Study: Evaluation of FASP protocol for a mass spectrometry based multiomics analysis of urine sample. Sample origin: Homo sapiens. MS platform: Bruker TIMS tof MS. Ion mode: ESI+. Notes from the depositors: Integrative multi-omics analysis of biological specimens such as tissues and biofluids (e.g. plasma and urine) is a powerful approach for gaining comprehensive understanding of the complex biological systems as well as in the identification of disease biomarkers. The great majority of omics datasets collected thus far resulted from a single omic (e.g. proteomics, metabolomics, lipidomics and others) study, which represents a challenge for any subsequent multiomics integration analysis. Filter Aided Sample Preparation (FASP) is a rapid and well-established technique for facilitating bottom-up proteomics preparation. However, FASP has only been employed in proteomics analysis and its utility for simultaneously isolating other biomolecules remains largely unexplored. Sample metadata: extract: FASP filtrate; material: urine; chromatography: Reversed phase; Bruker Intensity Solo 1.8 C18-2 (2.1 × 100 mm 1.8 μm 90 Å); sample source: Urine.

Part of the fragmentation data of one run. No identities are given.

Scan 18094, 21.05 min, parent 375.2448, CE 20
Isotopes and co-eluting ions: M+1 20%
'45.035','1'
'130.990','1'
'159.040','1'
'170.017','1'
'171.046','1'
'194.161','1'
'280.188','1'
'309.163','1'
'330.166','1'
'375.245','100'

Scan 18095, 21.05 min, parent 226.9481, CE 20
'95.950','100'
'106.984','100'
'146.084','100'
'199.136','100'

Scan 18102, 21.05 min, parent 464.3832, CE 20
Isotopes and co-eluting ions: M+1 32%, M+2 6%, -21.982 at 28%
'331.023','1'
'337.203','1'
'377.186','1'
'436.467','1'
'464.383','100'

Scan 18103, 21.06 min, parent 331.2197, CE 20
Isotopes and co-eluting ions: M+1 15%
'58.064','21'
'233.089','32'
'240.131','7'
'311.710','7'
'331.221','100'

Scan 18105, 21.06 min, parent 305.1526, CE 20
'76.930','4'
'84.263','4'
'85.758','4'
'91.978','22'
'102.729','4'
'106.747','4'
'107.515','4'
'108.364','4'
'153.542','4'
'193.608','4'
'237.155','5'
'242.095','4'
'268.606','4'
'282.799','4'
'305.152','100'

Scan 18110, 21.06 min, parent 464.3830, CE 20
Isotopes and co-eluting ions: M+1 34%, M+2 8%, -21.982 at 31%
'214.865','1'
'216.090','1'
'338.158','1'
'377.189','1'
'464.383','100'

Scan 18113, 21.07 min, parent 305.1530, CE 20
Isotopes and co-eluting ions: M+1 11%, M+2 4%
'62.981','10'
'112.090','3'
'129.986','7'
'138.148','3'
'168.091','3'
'181.792','3'
'191.114','17'
'200.936','3'
'258.105','6'
'271.937','3'
'292.206','3'
'305.154','100'

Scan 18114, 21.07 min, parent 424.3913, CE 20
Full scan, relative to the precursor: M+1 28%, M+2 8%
'74.097','12'
'80.971','3'
'100.855','3'
'101.969','3'
'109.100','9'
'110.869','3'
'127.042','3'
'148.955','3'
'154.985','3'
'189.168','3'
'233.040','3'
'239.870','3'
'241.099','3'
'355.129','5'
'357.137','15'
'359.136','12'
'385.174','8'
'412.820','3'
'421.774','3'
'424.391','100'

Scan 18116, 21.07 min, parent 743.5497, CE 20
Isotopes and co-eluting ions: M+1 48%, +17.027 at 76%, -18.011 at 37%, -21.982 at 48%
'125.132','12'
'165.163','10'
'184.073','14'
'191.066','10'
'199.069','15'
'203.175','9'
'226.950','10'
'317.212','12'
'339.188','10'
'352.655','10'
'357.196','16'
'373.194','16'
'375.209','68'
'376.212','12'
'377.221','9'
'377.239','10'
'377.255','9'
'417.023','9'
'464.387','11'
'489.344','11'
'520.411','9'
'570.534','9'
'578.513','9'
'722.809','13'
'741.533','46'
'741.560','9'
'741.665','8'
'743.547','100'

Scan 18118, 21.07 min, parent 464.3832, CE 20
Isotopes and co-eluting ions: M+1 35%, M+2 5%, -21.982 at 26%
'111.039','1'
'341.885','1'
'377.186','1'
'409.365','1'
'443.996','1'
'464.383','100'

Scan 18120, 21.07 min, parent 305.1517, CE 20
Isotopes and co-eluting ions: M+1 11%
'41.055','3'
'51.076','3'
'67.064','3'
'70.063','3'
'71.970','3'
'173.872','3'
'208.910','3'
'270.875','3'
'273.208','3'
'279.011','3'
'305.152','100'

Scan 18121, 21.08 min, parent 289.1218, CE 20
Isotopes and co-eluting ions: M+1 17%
'92.057','22'
'120.010','5'
'193.992','10'
'215.924','5'
'219.211','5'
'227.062','5'
'235.863','5'
'247.181','26'
'289.121','100'

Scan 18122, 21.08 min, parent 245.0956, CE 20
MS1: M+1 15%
'58.066','100'
'77.049','14'
'83.107','14'
'119.858','14'
'124.977','14'
'140.899','14'
'153.803','16'
'168.841','14'
'222.856','14'
'227.095','14'
'245.098','66'

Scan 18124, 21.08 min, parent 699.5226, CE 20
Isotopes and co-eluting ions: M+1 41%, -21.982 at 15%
'46.064','5'
'136.047','6'
'195.095','5'
'201.157','5'
'257.092','4'
'316.193','5'
'317.206','13'
'318.207','9'
'331.182','15'
'332.315','4'
'333.198','100'
'335.215','34'
'357.143','4'
'359.025','4'
'359.094','4'
'369.346','16'
'370.347','7'
'371.360','4'
'430.907','4'
'633.444','4'
'697.731','7'
'699.526','27'

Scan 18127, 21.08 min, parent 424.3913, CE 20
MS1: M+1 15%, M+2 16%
'80.057','14'
'99.067','3'
'112.047','3'
'138.128','20'
'158.961','11'
'190.849','3'
'198.763','3'
'217.140','3'
'221.937','3'
'288.046','3'
'344.120','12'
'345.121','12'
'357.145','44'
'418.331','3'
'424.392','100'

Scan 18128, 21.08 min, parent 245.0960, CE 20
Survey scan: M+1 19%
'40.961','75'
'57.945','63'
'63.988','15'
'72.081','81'
'76.949','15'
'133.923','15'
'146.033','73'
'160.926','15'
'202.123','15'
'220.875','100'
'227.929','15'
'239.831','15'

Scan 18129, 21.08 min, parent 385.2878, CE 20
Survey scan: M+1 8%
'67.880','4'
'120.965','4'
'125.912','4'
'129.985','21'
'137.890','4'
'158.976','13'
'191.070','16'
'203.906','4'
'214.006','4'
'242.169','4'
'273.993','4'
'340.219','20'
'362.988','4'
'378.904','4'
'385.288','100'

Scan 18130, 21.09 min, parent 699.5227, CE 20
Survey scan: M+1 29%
'57.070','21'
'90.977','68'
'119.087','14'
'135.129','20'
'147.115','14'
'158.962','29'
'208.113','20'
'216.922','14'
'226.948','100'
'255.207','14'
'263.122','14'
'331.185','44'
'333.200','82'
'335.217','32'
'362.922','57'
'369.344','75'
'370.351','35'
'380.236','22'
'430.909','77'
'482.264','15'
'498.892','26'
'565.124','16'
'566.879','18'
'620.393','20'
'657.115','16'
'664.440','20'
'695.031','23'
'699.523','70'

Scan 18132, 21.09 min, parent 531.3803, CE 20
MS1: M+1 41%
'79.053','16'
'90.976','31'
'158.961','97'
'179.066','11'
'190.042','12'
'191.997','10'
'203.906','14'
'226.947','100'
'227.949','15'
'237.121','13'
'258.894','17'
'294.934','8'
'362.924','51'
'363.926','9'
'368.332','10'
'371.055','8'
'430.908','49'
'464.389','13'
'465.383','6'
'507.081','14'
'531.377','21'

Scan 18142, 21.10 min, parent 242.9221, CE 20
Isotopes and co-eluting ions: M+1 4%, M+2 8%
'40.961','100'
'58.065','86'
'74.089','18'
'84.957','51'
'97.136','18'
'107.973','69'
'178.144','18'

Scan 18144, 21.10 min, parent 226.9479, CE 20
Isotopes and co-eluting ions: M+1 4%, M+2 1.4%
'45.033','16'
'90.976','100'

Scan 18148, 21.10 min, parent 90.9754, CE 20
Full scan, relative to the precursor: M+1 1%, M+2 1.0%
'44.059','100'
'76.080','100'
'80.043','100'
'84.867','100'

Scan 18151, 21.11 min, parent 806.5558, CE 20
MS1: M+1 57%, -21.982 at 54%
'57.068','6'
'67.054','5'
'81.067','4'
'121.099','8'
'146.979','98'
'147.985','5'
'184.071','27'
'185.075','9'
'226.949','9'
'239.235','5'
'242.920','5'
'465.232','8'
'466.241','4'
'601.507','20'
'602.521','6'
'603.525','11'
'623.491','21'
'624.496','7'
'625.508','22'
'625.565','6'
'626.511','7'
'626.567','6'
'747.482','10'
'748.489','5'
'780.542','5'
'781.539','4'
'804.540','11'
'806.556','100'

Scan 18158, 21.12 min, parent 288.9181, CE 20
'47.108','16'
'47.486','16'
'49.176','16'
'55.950','53'
'56.963','68'
'60.080','100'
'118.917','44'
'124.998','84'
'144.914','86'
'147.078','77'
'195.079','33'
'203.995','65'
'207.997','68'
'247.161','70'

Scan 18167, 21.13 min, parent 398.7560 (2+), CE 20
'43.054','49'
'45.032','19'
'57.033','21'
'57.069','25'
'73.026','17'
'86.093','16'
'110.973','18'
'124.996','18'
'163.947','22'
'181.048','18'
'184.070','80'
'190.877','17'
'252.146','20'
'262.251','39'
'295.190','28'
'319.192','83'
'320.194','35'
'322.188','17'
'331.211','21'
'337.127','17'
'337.161','19'
'337.201','90'
'369.261','21'
'380.761','22'
'389.775','18'
'419.255','20'
'478.323','100'
'479.327','26'

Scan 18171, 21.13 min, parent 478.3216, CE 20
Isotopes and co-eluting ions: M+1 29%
'41.039','23'
'71.072','29'
'151.019','24'
'163.013','23'
'214.927','17'
'220.168','15'
'225.028','19'
'229.046','19'
'243.059','17'
'260.929','22'
'263.305','27'
'284.165','23'
'284.263','24'
'330.228','19'
'330.790','22'
'339.282','19'
'341.260','32'
'360.170','27'
'384.326','25'
'416.208','26'
'421.226','25'
'432.291','30'
'433.805','36'
'441.367','25'
'443.037','26'
'448.702','33'
'470.730','21'
'478.324','100'

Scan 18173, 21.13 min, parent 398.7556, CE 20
'40.972','13'
'41.038','14'
'43.053','13'
'43.059','14'
'45.032','12'
'56.942','14'
'57.070','35'
'71.073','15'
'85.101','13'
'86.095','14'
'102.090','14'
'112.987','12'
'121.069','19'
'122.102','15'
'124.997','12'
'141.019','15'
'162.021','12'
'184.069','41'
'248.099','17'
'261.152','13'
'319.189','100'
'320.193','32'
'325.208','23'
'331.210','25'
'337.201','23'
'338.204','15'
'339.216','13'
'362.252','17'

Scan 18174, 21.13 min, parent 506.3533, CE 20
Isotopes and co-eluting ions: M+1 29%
'43.984','17'
'93.060','17'
'110.974','43'
'136.920','79'
'161.166','17'
'183.947','17'
'191.967','79'
'196.166','17'
'211.972','74'
'225.808','17'
'236.873','60'
'240.238','83'
'255.202','74'
'270.139','100'
'290.128','64'
'310.975','47'
'328.308','43'
'329.381','51'
'420.098','74'
'425.079','45'
'444.827','91'
'448.219','32'
'449.168','72'
'452.722','75'
'452.869','49'
'453.234','85'
'479.327','62'
'506.352','57'

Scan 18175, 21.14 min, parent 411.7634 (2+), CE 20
'41.038','48'
'43.054','30'
'54.984','48'
'57.070','27'
'67.052','43'
'106.989','32'
'110.973','32'
'122.998','33'
'124.988','45'
'124.998','38'
'136.934','31'
'142.936','27'
'155.007','26'
'169.052','35'
'198.139','26'
'229.989','28'
'273.117','30'
'283.651','35'
'319.190','34'
'320.197','38'
'321.087','32'
'337.198','54'
'345.203','47'
'346.207','41'
'404.299','31'
'478.322','100'
'479.327','43'
'506.353','45'

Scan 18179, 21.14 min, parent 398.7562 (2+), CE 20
'43.055','19'
'45.033','38'
'57.069','53'
'58.072','18'
'73.027','32'
'86.095','17'
'89.057','15'
'105.068','16'
'110.973','20'
'111.514','26'
'150.983','14'
'158.885','21'
'177.109','16'
'184.072','100'
'264.266','23'
'284.438','21'
'295.194','14'
'309.149','14'
'319.188','81'
'320.195','27'
'337.202','26'
'389.269','17'
'419.249','30'
'420.249','16'
'475.207','15'
'478.319','62'
'479.325','27'
'502.325','17'

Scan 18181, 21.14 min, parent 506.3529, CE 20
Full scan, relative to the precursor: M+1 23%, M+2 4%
'65.013','13'
'94.873','13'
'112.964','73'
'113.962','68'
'133.970','39'
'166.059','59'
'184.220','13'
'199.240','13'
'253.833','13'
'262.707','13'
'267.307','100'
'275.249','13'
'285.909','52'
'288.975','61'
'295.191','41'
'310.094','58'
'312.020','69'
'322.333','13'
'399.849','56'
'404.184','24'
'425.096','79'
'425.121','76'
'446.892','44'
'477.272','72'
'491.283','13'
'499.405','13'

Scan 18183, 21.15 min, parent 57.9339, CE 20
'47.037','5'
'48.742','5'
'51.306','5'
'54.589','5'
'55.934','49'
'57.934','100'

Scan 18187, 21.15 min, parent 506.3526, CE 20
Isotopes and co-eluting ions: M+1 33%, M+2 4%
'43.054','100'
'51.911','14'
'62.094','14'
'63.096','14'
'81.981','14'
'102.133','14'
'113.962','38'
'138.052','44'
'156.039','14'
'156.889','82'
'171.058','61'
'225.261','14'
'250.061','41'
'265.070','48'
'267.259','56'
'276.899','14'
'279.852','67'
'284.345','14'
'294.279','14'
'299.772','14'
'314.274','14'
'324.731','27'
'337.885','47'
'355.085','14'
'368.823','59'
'379.039','47'
'447.273','50'
'449.097','41'

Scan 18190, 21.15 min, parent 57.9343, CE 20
'48.797','5'
'50.487','5'
'57.934','100'

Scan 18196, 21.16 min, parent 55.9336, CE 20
'51.811','100'

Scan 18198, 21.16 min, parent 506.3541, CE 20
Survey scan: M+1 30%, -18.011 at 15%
'43.042','72'
'46.934','13'
'57.082','63'
'72.936','68'
'80.080','13'
'85.097','100'
'113.962','41'
'115.962','85'
'147.051','13'
'163.014','28'
'200.022','65'
'230.936','71'
'239.963','13'
'240.108','51'
'246.899','18'
'254.932','34'
'261.160','13'
'272.767','13'
'293.899','28'
'345.153','43'
'380.025','37'
'421.215','60'
'423.090','50'
'437.309','49'
'444.107','28'
'464.073','44'
'484.179','19'
'495.196','29'

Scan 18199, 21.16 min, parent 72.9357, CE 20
'55.934','100'
'60.855','10'
'72.936','77'

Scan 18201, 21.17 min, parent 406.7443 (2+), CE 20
'44.057','19'
'55.016','15'
'55.054','19'
'55.060','15'
'56.057','14'
'59.078','12'
'79.053','15'
'108.946','15'
'120.973','12'
'152.996','15'
'154.041','12'
'163.016','22'
'165.020','17'
'184.070','90'
'185.076','11'
'209.897','12'
'235.139','11'
'264.267','36'
'290.608','15'
'335.166','30'
'336.182','16'
'351.162','15'
'355.191','13'
'416.269','15'
'478.320','100'
'502.319','12'
'504.337','12'
'648.413','12'

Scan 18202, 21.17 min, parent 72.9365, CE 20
'40.776','15'
'41.753','15'
'55.268','15'
'55.933','100'

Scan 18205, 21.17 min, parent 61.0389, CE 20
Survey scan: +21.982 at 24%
'40.200','100'
'49.617','100'
'49.668','100'
'54.298','100'
'57.993','100'

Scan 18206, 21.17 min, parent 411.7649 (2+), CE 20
'43.054','78'
'45.033','100'
'89.058','38'
'95.085','37'
'118.918','23'
'121.066','25'
'128.952','22'
'137.062','24'
'161.060','25'
'163.011','20'
'183.073','26'
'232.008','23'
'234.886','23'
'248.840','18'
'296.120','19'
'319.192','36'
'343.153','26'
'345.206','60'
'346.208','44'
'353.265','23'
'355.253','24'
'363.216','42'
'404.303','25'
'445.269','17'
'480.328','17'
'504.339','18'
'506.359','20'
'596.428','21'

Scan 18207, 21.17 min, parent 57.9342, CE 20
'57.934','100'

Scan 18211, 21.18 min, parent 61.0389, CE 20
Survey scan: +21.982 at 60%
'40.669','15'
'43.020','100'
'48.750','15'
'54.485','30'
'59.496','15'

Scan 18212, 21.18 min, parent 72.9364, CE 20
'42.397','21'
'42.701','21'
'52.099','21'
'55.936','100'
'56.934','81'
'65.567','21'

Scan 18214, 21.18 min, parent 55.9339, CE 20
'55.556','11'
'55.933','100'

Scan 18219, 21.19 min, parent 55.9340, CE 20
'47.671','3'
'48.121','3'
'48.219','3'
'51.382','3'
'52.917','3'
'55.934','100'

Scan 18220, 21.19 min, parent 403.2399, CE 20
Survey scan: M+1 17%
'43.053','100'
'44.052','40'
'71.925','9'
'74.988','9'
'105.000','16'
'113.950','9'
'129.062','9'
'166.850','9'
'167.944','9'
'173.050','9'
'184.988','51'
'238.038','9'
'244.213','9'
'262.919','19'
'268.062','33'
'277.941','9'
'279.849','9'
'310.872','9'
'312.291','14'
'313.218','25'
'314.661','9'
'315.953','9'
'403.238','66'

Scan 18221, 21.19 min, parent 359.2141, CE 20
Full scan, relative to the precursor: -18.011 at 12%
'44.049','47'
'122.836','10'
'141.871','44'
'172.862','41'
'232.865','47'
'238.271','10'
'248.914','57'
'273.161','10'
'277.951','28'
'278.114','10'
'279.826','10'
'300.132','10'
'302.707','10'
'336.809','63'
'345.372','10'
'359.215','100'

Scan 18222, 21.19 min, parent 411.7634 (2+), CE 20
'55.052','55'
'57.070','100'
'60.217','24'
'61.038','48'
'71.083','62'
'73.027','54'
'97.965','70'
'102.923','36'
'145.045','81'
'162.946','61'
'166.093','42'
'172.860','44'
'184.072','92'
'227.126','56'
'271.149','61'
'277.887','39'
'319.188','56'
'325.775','31'
'337.197','69'
'341.141','44'
'343.187','45'
'345.203','89'
'353.260','25'
'363.215','56'
'371.192','48'
'403.288','51'
'404.302','35'
'478.323','73'

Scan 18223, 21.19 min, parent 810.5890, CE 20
'184.071','100'
'185.074','15'
'439.332','4'
'465.239','5'
'611.587','6'
'626.575','4'
'660.668','6'
'808.575','10'

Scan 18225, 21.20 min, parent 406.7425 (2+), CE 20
'45.033','25'
'55.053','20'
'55.935','27'
'57.070','43'
'86.095','45'
'137.962','35'
'178.919','24'
'184.072','68'
'215.910','21'
'217.870','24'
'236.878','31'
'269.083','27'
'281.092','21'
'289.083','22'
'311.166','28'
'335.162','95'
'336.162','31'
'339.999','28'
'347.186','27'
'355.191','22'
'367.729','29'
'369.730','31'
'377.251','43'
'397.261','25'
'419.260','22'
'424.879','21'
'478.321','100'
'479.328','27'
